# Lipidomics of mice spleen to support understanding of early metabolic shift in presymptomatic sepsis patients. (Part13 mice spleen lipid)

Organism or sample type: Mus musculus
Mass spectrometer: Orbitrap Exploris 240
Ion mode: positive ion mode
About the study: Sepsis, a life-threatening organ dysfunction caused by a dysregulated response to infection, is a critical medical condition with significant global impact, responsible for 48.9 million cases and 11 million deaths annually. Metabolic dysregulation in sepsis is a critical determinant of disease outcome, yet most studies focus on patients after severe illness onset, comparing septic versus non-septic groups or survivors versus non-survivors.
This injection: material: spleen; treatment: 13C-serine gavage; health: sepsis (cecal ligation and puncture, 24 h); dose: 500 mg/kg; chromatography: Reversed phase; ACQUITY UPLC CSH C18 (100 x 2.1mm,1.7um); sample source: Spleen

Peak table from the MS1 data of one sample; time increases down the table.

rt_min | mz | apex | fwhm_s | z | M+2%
13.70 | 1430.237 | 7.9e5 | 5 | 1 | 54
13.70 | 1324.313 | 3.8e5 | 3 | 1 | 93
13.71 | 1442.256 | 3.1e6 | 5 | 1 | -
13.71 | 782.607 | 1.9e6 | 5 | 1 | 17
13.71 | 756.590 | 9.8e5 | 5 | - | -
13.71 | 672.593 | 8.2e5 | 3 | - | -
13.71 | 839.700 | 8.0e5 | 5 | 1 | -
13.71 | 1414.222 | 7.6e5 | 4 | 1 | -
13.71 | 677.548 | 5.6e5 | 4 | - | -
13.71 | 1428.236 | 4.5e5 | 5 | - | -
13.71 | 804.590 | 3.8e5 | 5 | - | -
13.72 | 633.486 | 3.3e6 | 4 | 1 | 18
13.72 | 708.512 | 2.2e6 | 17 | - | -
13.72 | 1212.035 | 1.3e6 | 3 | 1 | -
13.72 | 654.603 | 8.0e5 | 3 | 1 | -
13.72 | 577.519 | 6.6e5 | 4 | 1 | -
13.72 | 1268.252 | 6.2e5 | 5 | 1 | 90
13.72 | 1346.237 | 6.1e5 | 15 | - | -
13.72 | 595.530 | 5.2e5 | 3 | - | -
13.72 | 641.588 | 4.8e5 | 6 | - | -
13.73 | 663.454 | 3.7e6 | 61 | - | -
13.73 | 892.679 | 3.5e6 | 4 | 1 | 17
13.73 | 690.603 | 2.7e6 | 3 | 1 | -
13.73 | 704.619 | 2.0e6 | 3 | 1 | -
13.73 | 1262.049 | 8.1e5 | 3 | 1 | -
13.73 | 1174.284 | 6.5e5 | 6 | - | -
13.73 | 771.638 | 5.4e5 | 3 | - | -
13.73 | 808.621 | 4.2e5 | 6 | - | -
13.74 | 950.324 | 2.3e6 | 3 | 1 | -
13.74 | 1324.173 | 1.9e6 | 3 | 1 | 106
13.74 | 1338.187 | 1.4e6 | 3 | 1 | -
13.74 | 964.336 | 1.1e6 | 3 | 1 | -
13.74 | 978.354 | 9.0e5 | 3 | 1 | -
13.74 | 704.582 | 8.7e5 | 3 | - | -
13.74 | 613.462 | 7.0e5 | 4 | - | -
13.74 | 645.545 | 6.7e5 | 3 | - | -
13.74 | 341.305 | 6.2e5 | 3 | - | -
13.74 | 1318.072 | 6.1e5 | 3 | 1 | 88
13.74 | 1115.352 | 5.3e5 | 6 | - | -
13.74 | 1401.303 | 4.3e5 | 15 | 1 | -
13.75 | 866.664 | 2.2e6 | 5 | 1 | -
13.75 | 1206.296 | 5.4e5 | 9 | - | -
13.75 | 300.145 | 5.2e5 | 14 | - | -
13.75 | 1265.343 | 4.4e5 | 9 | - | -
13.77 | 693.566 | 2.5e6 | 4 | 1 | 15
13.77 | 931.220 | 2.1e6 | 3 | 1 | 35
13.77 | 930.222 | 2.0e6 | 3 | - | -
13.77 | 929.222 | 1.7e6 | 4 | - | -
13.77 | 908.280 | 1.6e6 | 4 | 1 | 62
13.77 | 1446.159 | 1.3e6 | 5 | - | -
13.77 | 1208.285 | 9.7e5 | 11 | 1 | 90
13.77 | 653.571 | 7.6e5 | 3 | - | -
13.77 | 688.583 | 5.4e5 | 3 | - | -
13.77 | 828.649 | 4.3e5 | 9 | - | -
13.78 | 889.233 | 3.8e6 | 4 | 1 | 84
13.78 | 659.501 | 3.7e6 | 5 | 1 | 14
13.78 | 1132.274 | 2.5e6 | 3 | 1 | -
13.78 | 1447.160 | 2.1e6 | 5 | 1 | 90
13.78 | 945.199 | 2.0e6 | 4 | 1 | 92
13.78 | 688.610 | 1.7e6 | 4 | 1 | -
13.78 | 666.603 | 1.1e6 | 3 | 1 | -
13.78 | 1023.218 | 8.7e5 | 3 | 1 | 97
13.78 | 818.194 | 8.7e5 | 4 | 1 | -
13.78 | 603.535 | 8.3e5 | 5 | - | -
13.78 | 680.619 | 7.5e5 | 5 | - | -
13.78 | 339.289 | 7.4e5 | 7 | - | -
13.78 | 1189.340 | 7.0e5 | 5 | - | -
13.78 | 621.546 | 5.6e5 | 4 | - | -
13.78 | 1044.222 | 4.6e5 | 14 | 1 | -
13.78 | 848.272 | 4.2e5 | 5 | 1 | -
13.78 | 1167.280 | 4.1e5 | 3 | - | -
13.78 | 526.432 | 3.6e5 | 14 | - | -
13.78 | 304.300 | 3.6e5 | 15 | - | -
13.79 | 680.481 | 2.6e6 | 59 | - | -
13.79 | 1243.173 | 1.9e6 | 8 | 1 | -
13.79 | 817.193 | 8.9e5 | 4 | - | -
13.79 | 723.532 | 8.8e5 | 16 | - | -
13.79 | 764.640 | 5.9e5 | 6 | 1 | -
13.79 | 1087.282 | 5.2e5 | 7 | 1 | -
13.79 | 907.247 | 4.2e5 | 3 | - | -
13.79 | 1265.070 | 4.0e5 | 3 | - | -
13.80 | 1114.322 | 9.1e5 | 5 | - | -
13.80 | 1224.326 | 6.9e5 | 3 | 1 | -
13.80 | 1462.208 | 3.7e5 | 3 | - | -
13.80 | 610.185 | 3.6e5 | 13 | - | -
13.81 | 1116.312 | 1.3e6 | 3 | - | -
13.81 | 1115.318 | 1.2e6 | 5 | - | -
13.81 | 848.719 | 5.4e5 | 3 | - | -
13.81 | 1086.282 | 4.7e5 | 4 | - | -
13.81 | 686.441 | 4.1e5 | 15 | - | -
13.81 | 758.605 | 4.1e5 | 3 | - | -
13.81 | 1400.302 | 3.8e5 | 13 | - | -
13.81 | 1100.300 | 3.8e5 | 5 | - | -
13.82 | 642.580 | 1.4e6 | 4 | 1 | 26
13.82 | 774.601 | 1.2e6 | 5 | 1 | -
13.82 | 790.656 | 1.0e6 | 5 | 1 | -
13.82 | 795.611 | 6.5e5 | 7 | 1 | -
13.82 | 602.588 | 6.5e5 | 3 | - | -
13.82 | 1345.240 | 6.1e5 | 16 | - | -
13.83 | 620.598 | 3.0e6 | 4 | 1 | 17
13.83 | 868.680 | 2.7e6 | 5 | 1 | -
13.83 | 594.582 | 2.3e6 | 4 | 1 | -
13.83 | 616.564 | 1.5e6 | 3 | 1 | -
13.83 | 576.572 | 1.5e6 | 3 | 1 | -
13.83 | 1372.161 | 1.3e6 | 3 | 1 | 68
13.83 | 1427.224 | 9.8e5 | 3 | 1 | 85
13.83 | 667.671 | 8.6e5 | 4 | 1 | -
13.83 | 693.687 | 8.3e5 | 3 | - | -
13.83 | 1370.162 | 7.7e5 | 4 | 1 | -
13.83 | 696.240 | 7.0e5 | 3 | - | -
13.83 | 1199.139 | 6.7e5 | 5 | 1 | 47
13.83 | 603.591 | 5.1e5 | 3 | - | -
13.83 | 1197.138 | 5.1e5 | 5 | 1 | -
13.83 | 1207.322 | 4.4e5 | 3 | - | -
13.83 | 1371.362 | 3.8e5 | 4 | - | -
13.84 | 1278.222 | 4.4e6 | 4 | 1 | -
13.84 | 1204.239 | 3.5e6 | 5 | 1 | 94
13.84 | 1144.221 | 2.5e6 | 3 | 1 | 32
13.84 | 1218.255 | 2.3e6 | 6 | 1 | -
13.84 | 1142.220 | 1.8e6 | 4 | 1 | -
13.84 | 1262.191 | 8.2e5 | 3 | 1 | -
13.84 | 950.201 | 6.2e5 | 3 | 1 | -
13.84 | 894.635 | 5.1e5 | 3 | - | -
13.84 | 1114.190 | 4.7e5 | 3 | - | -
13.84 | 1306.255 | 4.3e5 | 5 | 1 | -
13.84 | 1217.237 | 4.0e5 | 4 | - | -
13.84 | 964.781 | 3.9e5 | 14 | - | -
13.84 | 1193.238 | 3.8e5 | 14 | - | -
13.84 | 1277.204 | 3.7e5 | 5 | - | -
13.84 | 811.586 | 3.7e5 | 3 | - | -
13.85 | 848.638 | 2.3e6 | 4 | 1 | 30
13.85 | 792.670 | 1.9e6 | 4 | 1 | 22
13.85 | 1257.106 | 1.6e6 | 4 | 1 | -
13.85 | 1244.132 | 1.1e6 | 3 | 1 | -
13.85 | 837.681 | 1.1e6 | 4 | 1 | -
13.85 | 869.754 | 9.5e5 | 3 | 1 | -
13.85 | 1040.255 | 9.3e5 | 3 | - | -
13.85 | 1039.250 | 7.6e5 | 4 | - | -
13.85 | 1203.225 | 7.4e5 | 4 | - | -
13.85 | 883.773 | 6.4e5 | 3 | - | -
13.85 | 855.740 | 6.4e5 | 3 | - | -
13.85 | 1161.362 | 6.0e5 | 5 | 1 | -
13.85 | 900.650 | 5.4e5 | 3 | - | -
13.85 | 1202.226 | 4.2e5 | 5 | - | -
13.86 | 1269.263 | 2.0e6 | 4 | 1 | 37
13.86 | 800.616 | 8.9e5 | 5 | 1 | -
13.86 | 1158.362 | 8.9e5 | 5 | 1 | -
13.86 | 1042.228 | 6.1e5 | 13 | 1 | -
13.86 | 706.635 | 3.7e5 | 3 | - | -
13.88 | 664.588 | 3.9e6 | 4 | 1 | -
13.88 | 669.544 | 2.2e6 | 4 | 1 | -
13.88 | 1444.381 | 1.6e6 | 4 | 1 | -
13.88 | 789.685 | 1.6e6 | 4 | 1 | -
13.88 | 681.484 | 1.3e6 | 35 | - | -
13.88 | 685.517 | 9.1e5 | 3 | 1 | -
13.88 | 766.656 | 7.5e5 | 3 | 1 | -
13.88 | 1322.325 | 6.9e5 | 4 | 1 | -
13.88 | 782.606 | 4.4e5 | 3 | - | -
13.88 | 950.801 | 4.2e5 | 4 | - | -
13.88 | 629.554 | 4.2e5 | 4 | - | -
13.88 | 628.551 | 3.9e5 | 5 | - | -
13.88 | 628.195 | 3.7e5 | 13 | - | -
13.89 | 1054.221 | 1.8e6 | 4 | 1 | 98
13.89 | 1068.240 | 1.5e6 | 3 | 1 | 96
13.89 | 1267.270 | 1.4e6 | 5 | - | -
13.89 | 1287.271 | 1.1e6 | 20 | - | -
13.89 | 1211.272 | 6.3e5 | 3 | - | -
13.89 | 822.624 | 5.5e5 | 3 | - | -
13.89 | 1326.317 | 5.5e5 | 7 | - | -
13.89 | 1333.223 | 5.1e5 | 4 | - | -
13.89 | 724.535 | 3.6e5 | 14 | - | -
13.90 | 698.256 | 3.4e6 | 4 | 1 | 58
13.90 | 684.570 | 2.2e6 | 3 | 1 | -
13.90 | 706.691 | 9.0e5 | 3 | - | -
13.90 | 1052.209 | 6.5e5 | 3 | 1 | -
13.91 | 722.528 | 1.9e6 | 19 | - | -
13.91 | 808.619 | 1.4e6 | 3 | - | -
13.91 | 827.699 | 1.3e6 | 7 | 1 | -
13.91 | 1315.202 | 1.1e6 | 3 | - | -
13.91 | 824.616 | 9.7e5 | 4 | - | -
13.91 | 750.558 | 9.0e5 | 22 | - | -
13.92 | 620.598 | 2.3e6 | 4 | - | -
13.92 | 642.579 | 1.6e6 | 3 | - | -
13.92 | 1105.315 | 1.3e6 | 2 | - | -
13.92 | 1340.334 | 8.8e5 | 10 | 1 | -
13.93 | 1221.199 | 4.5e6 | 3 | 3 | -
13.93 | 1206.324 | 2.6e6 | 3 | 1 | 50
13.93 | 1247.356 | 2.4e6 | 4 | - | -
13.93 | 1136.336 | 1.0e6 | 3 | - | -
13.94 | 1172.306 | 4.4e6 | 3 | - | -
13.94 | 1261.372 | 4.3e6 | 4 | - | -
13.94 | 359.028 | 4.0e6 | 5 | 1 | 29
13.94 | 1311.195 | 3.7e6 | 4 | 1 | 52
13.94 | 203.086 | 3.6e6 | 5 | - | -
13.94 | 355.070 | 3.2e6 | 5 | 1 | -
13.94 | 299.062 | 3.0e6 | 5 | - | -
13.94 | 1185.314 | 3.0e6 | 3 | 1 | -
13.94 | 1310.194 | 2.3e6 | 4 | - | -
13.94 | 1205.325 | 2.1e6 | 3 | - | -
13.94 | 268.979 | 1.8e6 | 5 | - | -
13.94 | 764.575 | 1.6e6 | 10 | - | -
13.94 | 305.342 | 1.5e6 | 4 | - | -
13.94 | 305.092 | 1.3e6 | 3 | - | -
13.94 | 305.592 | 1.3e6 | 4 | - | -
13.94 | 1140.206 | 1.2e6 | 5 | - | -
13.94 | 305.581 | 1.2e6 | 4 | - | -
13.94 | 1235.358 | 9.3e5 | 5 | 1 | -
13.94 | 306.090 | 9.0e5 | 3 | - | -
13.95 | 1367.258 | 2.4e6 | 4 | 1 | 99
13.95 | 1164.284 | 2.2e6 | 5 | 1 | -
13.95 | 1162.285 | 1.9e6 | 5 | - | -
13.95 | 285.010 | 1.5e6 | 4 | - | -
13.95 | 1366.259 | 1.4e6 | 3 | - | -
13.95 | 1372.362 | 1.2e6 | 10 | 1 | -
13.95 | 308.026 | 1.2e6 | 4 | - | -
13.95 | 1087.322 | 9.7e5 | 5 | 1 | -
13.95 | 1155.183 | 9.1e5 | 3 | - | -
13.95 | 823.666 | 8.7e5 | 5 | - | -
13.95 | 445.120 | 7.4e5 | 8 | - | -
13.95 | 301.059 | 5.7e5 | 5 | - | -
13.96 | 1141.210 | 1.5e6 | 7 | - | -
13.96 | 429.089 | 1.0e6 | 5 | - | -
13.97 | 1298.233 | 2.1e6 | 3 | - | -
13.97 | 963.252 | 1.4e6 | 3 | 1 | 93
13.97 | 1027.312 | 8.1e5 | 3 | - | -
13.98 | 1082.375 | 2.7e6 | 3 | 1 | 89
13.98 | 1265.207 | 2.7e6 | 3 | - | -
13.98 | 936.306 | 2.5e6 | 3 | 1 | 71
13.98 | 1446.258 | 2.1e6 | 9 | 1 | 36
13.98 | 1264.205 | 2.1e6 | 3 | - | -
13.98 | 982.297 | 2.0e6 | 3 | 1 | 105
13.98 | 828.649 | 1.9e6 | 3 | 1 | -
13.98 | 1279.223 | 1.8e6 | 3 | 1 | 63
13.98 | 1163.284 | 1.8e6 | 5 | - | -
13.98 | 999.290 | 1.6e6 | 5 | - | -
13.98 | 1278.222 | 1.3e6 | 3 | - | -
13.98 | 1355.258 | 1.2e6 | 4 | - | -
13.98 | 1081.361 | 1.2e6 | 3 | - | -
13.98 | 1001.287 | 1.1e6 | 5 | - | -
13.98 | 1354.254 | 8.4e5 | 5 | - | -
13.98 | 564.644 | 6.6e5 | 3 | - | -
13.99 | 1443.256 | 3.6e6 | 10 | 1 | -
13.99 | 1112.339 | 3.1e6 | 3 | 1 | 107
13.99 | 1326.320 | 1.4e6 | 7 | 1 | -
13.99 | 1309.302 | 8.8e5 | 4 | 1 | -
13.99 | 833.606 | 6.4e5 | 4 | - | -
13.99 | 1280.311 | 5.1e5 | 4 | - | -
14.01 | 1323.323 | 2.8e6 | 6 | 1 | -
14.01 | 1284.276 | 1.3e6 | 16 | 1 | -
14.01 | 1392.191 | 1.1e6 | 5 | 1 | -
14.01 | 638.656 | 6.8e5 | 13 | 1 | -
14.01 | 669.543 | 5.9e5 | 3 | - | -
14.01 | 701.410 | 4.7e5 | 11 | - | -
14.01 | 804.676 | 4.6e5 | 4 | - | -
14.01 | 628.195 | 4.6e5 | 11 | - | -
14.01 | 1428.236 | 4.3e5 | 10 | - | -
14.02 | 744.242 | 1.1e6 | 3 | - | -
14.02 | 808.622 | 1.0e6 | 3 | 1 | -
14.02 | 745.243 | 8.6e5 | 3 | - | -
14.02 | 967.317 | 8.5e5 | 4 | 1 | 46
14.02 | 664.588 | 8.2e5 | 3 | - | -
14.02 | 746.241 | 7.2e5 | 3 | - | -
14.02 | 1158.365 | 6.2e5 | 3 | 1 | 84
14.02 | 739.552 | 5.8e5 | 12 | - | -
14.02 | 1282.309 | 5.6e5 | 5 | - | -
14.03 | 1102.318 | 3.8e6 | 5 | 1 | 102
14.03 | 1203.226 | 2.3e6 | 3 | - | -
14.03 | 1116.335 | 2.1e6 | 10 | 1 | 85
14.03 | 1202.225 | 1.9e6 | 3 | - | -
14.03 | 1096.218 | 1.7e6 | 5 | 1 | 63
14.03 | 1140.734 | 1.7e6 | 3 | 1 | 29
14.03 | 776.653 | 1.5e6 | 6 | 1 | 16
14.03 | 1197.140 | 1.1e6 | 7 | - | -
14.03 | 709.515 | 1.0e6 | 14 | - | -
14.03 | 1039.251 | 8.5e5 | 4 | - | -
14.03 | 966.317 | 7.3e5 | 4 | - | -
14.03 | 950.201 | 6.8e5 | 3 | 1 | 52
14.03 | 1067.645 | 5.9e5 | 3 | - | -
14.03 | 1371.364 | 5.5e5 | 6 | - | -
14.04 | 1218.256 | 4.4e6 | 5 | - | -
14.04 | 1081.236 | 2.1e6 | 5 | 1 | -
14.04 | 1080.240 | 1.6e6 | 5 | - | -
14.04 | 1095.216 | 1.5e6 | 5 | - | -
14.04 | 1079.237 | 1.5e6 | 3 | - | -
14.04 | 1198.140 | 1.4e6 | 5 | 1 | 81
14.04 | 1041.253 | 9.1e5 | 3 | - | -
14.04 | 1178.383 | 7.4e5 | 3 | - | -
14.04 | 949.200 | 5.2e5 | 3 | - | -
14.04 | 548.504 | 4.9e5 | 12 | - | -
14.04 | 702.214 | 4.1e5 | 10 | - | -
14.04 | 1247.285 | 4.0e5 | 3 | - | -
14.04 | 526.431 | 3.5e5 | 10 | - | -
14.05 | 1159.184 | 1.0e6 | 7 | 1 | 101
14.05 | 666.687 | 1.0e6 | 6 | 1 | -
14.05 | 1288.270 | 8.3e5 | 11 | - | -
14.05 | 686.440 | 5.3e5 | 12 | - | -
14.05 | 1084.241 | 4.9e5 | 3 | - | -
14.05 | 834.680 | 3.5e5 | 3 | - | -
14.06 | 593.598 | 9.6e5 | 6 | 1 | -
14.06 | 812.697 | 5.2e5 | 3 | - | -
14.07 | 966.226 | 2.6e6 | 4 | 1 | 83
14.07 | 878.700 | 1.1e6 | 5 | 1 | -
14.07 | 828.684 | 8.5e5 | 6 | 1 | -
14.07 | 1228.297 | 8.3e5 | 3 | - | -
14.07 | 1282.376 | 7.5e5 | 3 | - | -
14.07 | 1480.242 | 5.8e5 | 10 | 1 | 51
14.08 | 672.593 | 1.1e6 | 4 | 1 | -
14.08 | 1478.244 | 9.7e5 | 11 | - | -
14.08 | 693.522 | 5.3e5 | 3 | - | -
14.09 | 677.548 | 8.6e5 | 5 | - | -
14.09 | 723.532 | 8.3e5 | 18 | - | -
14.09 | 666.641 | 3.9e5 | 3 | - | -
14.10 | 648.593 | 1.5e6 | 4 | 1 | -
14.10 | 653.548 | 1.3e6 | 4 | 1 | -
14.10 | 1141.212 | 1.1e6 | 5 | - | -
14.10 | 631.566 | 1.1e6 | 3 | 1 | -
14.10 | 1357.251 | 8.5e5 | 7 | - | -
14.10 | 624.629 | 7.5e5 | 5 | 1 | -
14.10 | 669.522 | 6.5e5 | 3 | - | -
14.10 | 1142.199 | 5.5e5 | 4 | - | -
14.10 | 833.605 | 5.4e5 | 4 | - | -
14.10 | 884.713 | 5.2e5 | 3 | - | -
14.10 | 1298.349 | 5.2e5 | 4 | - | -
14.10 | 655.567 | 4.5e5 | 5 | - | -
14.10 | 1430.237 | 4.4e5 | 9 | - | -
14.10 | 810.638 | 4.1e5 | 3 | - | -
14.10 | 811.628 | 4.0e5 | 3 | - | -
14.12 | 1144.273 | 4.6e6 | 4 | 1 | 98
14.12 | 1158.289 | 3.7e6 | 4 | 1 | 101
14.12 | 1190.312 | 3.0e6 | 5 | 1 | 99
14.12 | 1138.252 | 1.7e6 | 6 | - | -
14.12 | 634.614 | 1.7e6 | 4 | 1 | -
14.12 | 648.629 | 1.3e6 | 3 | 1 | -
14.12 | 1137.172 | 1.1e6 | 6 | 1 | 87
14.12 | 674.608 | 1.0e6 | 4 | 1 | -
14.12 | 656.597 | 9.2e5 | 3 | - | -
14.12 | 1143.267 | 8.1e5 | 5 | - | -
14.12 | 758.605 | 7.6e5 | 5 | 1 | -
14.12 | 1155.182 | 6.7e5 | 5 | 1 | 86
14.12 | 707.702 | 6.6e5 | 3 | 1 | -
14.12 | 912.707 | 5.6e5 | 6 | 1 | -
14.12 | 1307.292 | 5.2e5 | 6 | - | -
14.12 | 1101.218 | 4.9e5 | 5 | 1 | -
14.12 | 1010.253 | 4.8e5 | 3 | 1 | 75
14.12 | 1118.082 | 4.7e5 | 3 | - | -
14.12 | 670.611 | 4.5e5 | 3 | - | -
14.12 | 793.614 | 4.3e5 | 3 | - | -
14.13 | 1262.356 | 1.5e6 | 3 | 1 | -
14.13 | 1250.225 | 1.2e6 | 6 | 1 | 108
14.13 | 983.254 | 9.0e5 | 5 | 1 | 69
14.13 | 1140.213 | 8.5e5 | 5 | - | -
14.13 | 982.254 | 8.2e5 | 5 | - | -
14.13 | 1052.372 | 7.6e5 | 3 | - | -
14.13 | 852.684 | 7.4e5 | 6 | 1 | -
14.13 | 679.564 | 5.5e5 | 4 | - | -
14.13 | 1038.353 | 5.2e5 | 3 | 1 | -
14.13 | 856.680 | 4.8e5 | 4 | - | -
14.13 | 1249.340 | 4.7e5 | 3 | - | -
14.13 | 610.184 | 3.8e5 | 11 | - | -
14.14 | 1024.341 | 1.2e6 | 3 | 1 | 64
14.14 | 1356.252 | 1.1e6 | 7 | - | -
14.14 | 1054.371 | 5.9e5 | 3 | - | -
14.14 | 608.598 | 5.1e5 | 3 | - | -
14.14 | 1359.261 | 3.7e5 | 3 | - | -
14.15 | 820.664 | 2.5e6 | 4 | 1 | 19
14.15 | 918.696 | 7.1e5 | 3 | 1 | -
14.15 | 834.639 | 5.1e5 | 3 | - | -
14.15 | 1416.277 | 4.8e5 | 7 | - | -
14.15 | 740.640 | 3.5e5 | 5 | - | -
14.16 | 1206.231 | 3.9e6 | 3 | 1 | -
14.16 | 798.682 | 3.4e6 | 4 | 1 | 14
14.16 | 1222.254 | 1.8e6 | 3 | - | -
14.16 | 690.603 | 1.2e6 | 3 | 1 | -
14.16 | 1202.224 | 1.1e6 | 4 | 1 | -
14.16 | 695.561 | 8.6e5 | 3 | - | -
14.16 | 685.538 | 7.4e5 | 3 | - | -
14.16 | 1161.185 | 7.2e5 | 3 | - | -
14.16 | 1296.283 | 7.1e5 | 4 | - | -
14.16 | 1142.172 | 6.8e5 | 3 | - | -
14.16 | 1294.288 | 6.6e5 | 5 | - | -
14.16 | 1476.244 | 6.5e5 | 9 | - | -
14.16 | 1117.347 | 6.2e5 | 3 | - | -
14.16 | 701.513 | 5.4e5 | 3 | - | -
14.16 | 1348.156 | 4.1e5 | 4 | 1 | 61
14.16 | 1100.300 | 3.7e5 | 3 | - | -
14.17 | 1224.303 | 3.6e6 | 5 | 1 | -
14.17 | 888.304 | 2.3e6 | 3 | 1 | 65
14.17 | 680.583 | 2.0e6 | 4 | 1 | -
14.17 | 770.258 | 1.5e6 | 3 | 1 | 53
14.17 | 854.699 | 6.8e5 | 7 | 1 | -
14.17 | 1273.255 | 6.7e5 | 5 | - | -
14.17 | 983.297 | 5.7e5 | 3 | - | -
14.17 | 1328.309 | 5.6e5 | 14 | - | -
14.17 | 1254.333 | 4.6e5 | 3 | 1 | -
14.17 | 1151.309 | 3.7e5 | 4 | - | -
14.18 | 844.679 | 2.7e6 | 8 | 1 | 19
14.18 | 685.436 | 1.1e6 | 17 | - | -
14.18 | 766.655 | 6.8e5 | 6 | - | -
14.18 | 771.611 | 5.0e5 | 3 | - | -
14.18 | 1192.247 | 4.7e5 | 3 | - | -
